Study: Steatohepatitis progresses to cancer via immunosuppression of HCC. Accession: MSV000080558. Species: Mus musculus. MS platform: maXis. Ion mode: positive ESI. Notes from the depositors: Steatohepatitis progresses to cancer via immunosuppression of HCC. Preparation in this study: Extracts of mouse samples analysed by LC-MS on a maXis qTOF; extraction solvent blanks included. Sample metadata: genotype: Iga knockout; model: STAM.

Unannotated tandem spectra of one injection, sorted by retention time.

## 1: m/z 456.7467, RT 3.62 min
large:
207.111, 235.102, 456.742, 86.098, 120.081, 455.240, 197.127, 211.149, 229.158, 288.102

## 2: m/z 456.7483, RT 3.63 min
large:
207.110, 120.081, 86.098, 235.107, 456.751, 162.092, 320.150, 454.253, 183.146, 213.121

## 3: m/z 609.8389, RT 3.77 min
large:
609.839, 185.164, 213.159, 136.079
small:
86.098, 120.080, 440.288, 200.142, 147.077, 565.311

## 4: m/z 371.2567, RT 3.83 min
large:
371.260, 353.243, 215.129, 211.146, 160.143, 369.228, 243.111, 130.073, 253.193, 144.079

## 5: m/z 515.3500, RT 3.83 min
large:
515.344, 470.325
small:
512.736, 136.076, 229.153, 189.091, 213.122, 512.261, 187.105, 444.198

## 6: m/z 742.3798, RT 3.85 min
large:
742.379, 228.131
small:
255.108, 551.287, 86.099, 211.107, 738.907, 120.081, 183.115, 162.092

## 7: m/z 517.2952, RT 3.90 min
large:
517.297, 120.081, 132.100, 261.163, 387.223, 159.090, 243.141, 327.162, 209.093, 121.084

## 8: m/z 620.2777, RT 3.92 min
large:
620.276, 217.131, 86.098, 116.073, 245.130, 233.104, 505.209, 617.029, 217.100, 203.106

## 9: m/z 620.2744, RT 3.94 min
large:
620.281, 217.133, 120.079, 245.129, 242.157, 618.350, 136.077, 187.112, 506.196, 215.139

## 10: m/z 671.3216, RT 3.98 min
large:
671.329, 562.754, 410.190, 204.143, 668.308, 669.357, 214.154, 296.234, 215.136, 484.244

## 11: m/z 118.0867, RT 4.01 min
large:
118.087, 98.023

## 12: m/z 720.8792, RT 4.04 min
large:
720.869, 187.104, 719.368, 120.081, 258.103, 173.127, 216.096, 260.193, 559.215, 270.109

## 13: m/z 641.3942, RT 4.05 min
large:
542.253, 641.393, 543.261, 116.070, 535.817, 244.163, 281.169, 213.161, 535.312, 185.163

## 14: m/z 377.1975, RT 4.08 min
large:
277.211, 295.224, 99.082, 275.205, 151.111, 245.103, 375.208, 332.151, 278.231, 189.111

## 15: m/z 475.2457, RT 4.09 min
large:
475.247, 451.167, 247.080, 86.099, 452.174, 253.146, 130.088, 370.198, 369.190, 190.090

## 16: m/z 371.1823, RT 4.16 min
large:
371.184, 185.174, 317.218, 335.235, 196.140, 352.661, 147.119, 289.091, 353.254, 335.264

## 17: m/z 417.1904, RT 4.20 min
large:
417.195, 319.224, 335.212, 317.212, 155.089, 399.190, 356.198, 382.356, 380.208, 395.883

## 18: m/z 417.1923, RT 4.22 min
large:
319.227, 417.189, 399.175, 320.229, 195.100, 317.207, 335.212, 301.208, 318.211, 221.127

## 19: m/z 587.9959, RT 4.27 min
large:
343.165, 344.172, 285.157, 86.097, 199.180, 588.000, 227.174
small:
271.145, 466.232, 227.099

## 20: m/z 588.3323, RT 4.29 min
large:
343.164, 344.171, 199.180, 227.174, 120.082, 86.097, 285.158, 588.335, 424.238, 469.258

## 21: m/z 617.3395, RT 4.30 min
large:
519.378, 617.332, 520.380, 537.387, 615.318, 484.369, 483.362, 428.219, 209.131, 501.364

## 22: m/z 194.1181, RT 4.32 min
large:
194.116, 135.044, 148.989
small:
175.055, 81.065, 107.040, 141.969, 109.105, 151.946

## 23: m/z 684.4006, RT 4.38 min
large:
684.397, 261.158, 311.156, 233.161, 136.077, 249.157, 424.242, 148.102, 537.286, 538.305

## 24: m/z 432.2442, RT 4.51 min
large:
432.244, 335.195, 84.078, 233.103, 258.113, 186.038, 294.090, 321.176, 219.173, 254.002

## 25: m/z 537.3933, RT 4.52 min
large:
537.391, 483.352, 502.320, 535.294, 520.395, 501.362, 535.331
small:
187.117, 390.214, 227.147

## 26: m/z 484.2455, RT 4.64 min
large:
359.162, 484.246, 369.242, 360.165, 482.228, 389.267, 464.289, 481.331, 271.140, 371.258

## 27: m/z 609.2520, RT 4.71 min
large:
563.221, 447.242, 545.214, 180.098, 586.231, 303.171, 568.224, 564.220, 429.233, 527.200

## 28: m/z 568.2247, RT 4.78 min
large:
545.209, 527.198, 411.220, 429.228, 447.243, 393.210, 546.213, 528.203, 412.223, 543.192

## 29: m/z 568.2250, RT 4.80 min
large:
545.209, 527.198, 411.220, 429.232, 447.240, 546.214, 393.212, 528.204
small:
412.222, 509.182

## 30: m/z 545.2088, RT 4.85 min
large:
545.207, 527.202, 411.222, 355.261, 447.245, 429.236, 448.253, 409.175, 509.196, 525.157
